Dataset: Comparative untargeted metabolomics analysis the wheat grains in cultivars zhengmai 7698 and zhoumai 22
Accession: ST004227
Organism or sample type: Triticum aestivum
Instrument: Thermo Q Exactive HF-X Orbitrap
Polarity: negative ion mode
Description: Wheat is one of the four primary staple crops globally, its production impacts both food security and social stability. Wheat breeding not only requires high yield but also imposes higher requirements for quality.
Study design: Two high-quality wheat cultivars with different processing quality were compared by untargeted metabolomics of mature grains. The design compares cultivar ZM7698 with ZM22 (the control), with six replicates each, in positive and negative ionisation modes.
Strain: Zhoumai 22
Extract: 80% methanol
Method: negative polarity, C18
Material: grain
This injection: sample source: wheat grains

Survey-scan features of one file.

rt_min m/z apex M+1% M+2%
8.52 713.3529 2.9e6 40 35
8.52 831.5857 2.2e6 - -
8.52 371.2590 1.8e6 25 -
8.52 813.3505 1.8e6 37 -
8.52 627.2999 1.5e6 - -
8.52 284.2230 1.4e6 - -
8.52 253.0926 1.3e6 - -
8.53 271.2278 9.7e6 17 -
8.53 524.2992 3.2e6 29 -
8.53 112.9817 1.5e6 - -
8.54 367.2465 2.4e6 - -
8.55 431.2203 2.9e6 23 -
8.55 267.1578 2.1e6 - -
8.55 471.1200 1.4e6 - -
8.55 329.1282 1.3e6 - -
8.56 593.2734 9.4e6 30 -
8.57 243.1963 3.6e6 14 -
8.58 964.5505 3.7e6 - -
8.58 421.1879 2.6e6 22 -
8.58 323.2590 1.7e6 - -
8.58 607.3853 1.4e6 32 -
8.59 469.2596 1.4e6 27 -
8.60 514.8932 6.5e6 - -
8.60 306.9191 3.0e6 - -
8.60 455.2417 2.1e6 - -
8.60 275.1687 1.6e6 - -
8.61 442.8940 1.7e6 - -
8.61 421.2268 1.5e6 - -
8.62 896.5630 8.0e6 54 -
8.62 446.9059 6.6e6 - -
8.62 582.8809 5.4e6 - -
8.62 293.2123 1.8e6 - -
8.63 965.5538 2.0e6 - -
8.63 578.8690 1.7e6 - -
8.65 452.2783 6.9e6 22 -
8.66 299.2590 8.1e6 20 -
8.66 573.2447 4.4e6 30 -
8.66 366.2645 2.3e6 29 -
8.66 580.2867 1.8e6 - -
8.66 641.2319 1.7e6 31 -
8.66 709.2199 1.3e6 - -
8.67 766.2777 3.7e6 36 -
8.67 834.2653 2.7e6 38 -
8.67 902.2524 2.0e6 35 -
8.67 970.2391 1.9e6 31 -
8.67 552.2864 1.3e6 - -
8.67 1038.2267 1.3e6 - -
8.68 603.3387 8.2e6 - -
8.68 698.2903 6.5e6 36 7
8.68 249.1493 6.4e6 13 -
8.68 597.2885 1.7e6 52 -
8.69 529.3015 6.8e6 25 -
8.69 1240.6961 4.2e6 74 40
8.69 784.5128 1.7e6 - -
8.69 311.2592 1.6e6 - -
8.69 221.6746 1.5e6 - -
8.69 1308.6830 1.4e6 70 -
8.70 397.2262 9.4e6 20 -
8.70 664.0658 7.1e6 39 -
8.70 813.3503 6.8e6 36 10
8.70 927.3434 3.9e6 37 14
8.70 881.3369 3.7e6 38 -
8.70 949.3249 2.4e6 37 -
8.70 761.3271 1.7e6 29 -
8.70 568.3063 1.6e6 39 -
8.70 995.3302 1.6e6 39 -
8.70 347.2202 1.3e6 - -
8.70 803.0723 1.3e6 59 -
8.71 1355.7558 5.3e6 74 30
8.71 538.3149 1.9e6 32 -
8.71 781.3393 1.9e6 31 -
8.71 1377.7429 1.9e6 78 35
8.71 1423.7448 1.4e6 58 -
8.71 381.2045 1.3e6 - -
8.72 699.3557 1.3e6 - -
8.73 407.2914 3.1e6 23 -
8.74 450.2625 4.9e6 25 -
8.74 461.2634 4.4e6 23 -
8.74 337.1994 3.8e6 19 -
8.76 499.2082 2.3e6 26 -
8.76 341.1088 2.2e6 - -
8.76 610.2379 1.5e6 - -
8.77 520.2680 9.7e6 26 -
8.77 542.2502 3.5e6 25 -
8.77 550.3154 1.6e6 29 -
8.78 612.2534 8.3e6 27 5
8.78 649.3444 7.2e6 35 8
8.78 680.2408 5.7e6 32 -
8.78 441.2527 4.1e6 27 -
8.78 748.2285 3.7e6 31 -
8.78 321.2198 3.6e6 20 -
8.78 317.9512 3.3e6 - -
8.78 816.2164 2.4e6 29 -
8.78 884.2034 1.5e6 28 -
8.79 271.2278 7.2e6 18 -
8.79 604.3422 3.0e6 20 -
8.79 339.2152 2.2e6 19 -
8.80 121.0283 6.7e6 - -
8.80 408.2755 2.2e6 - -
8.80 717.3311 1.7e6 37 -
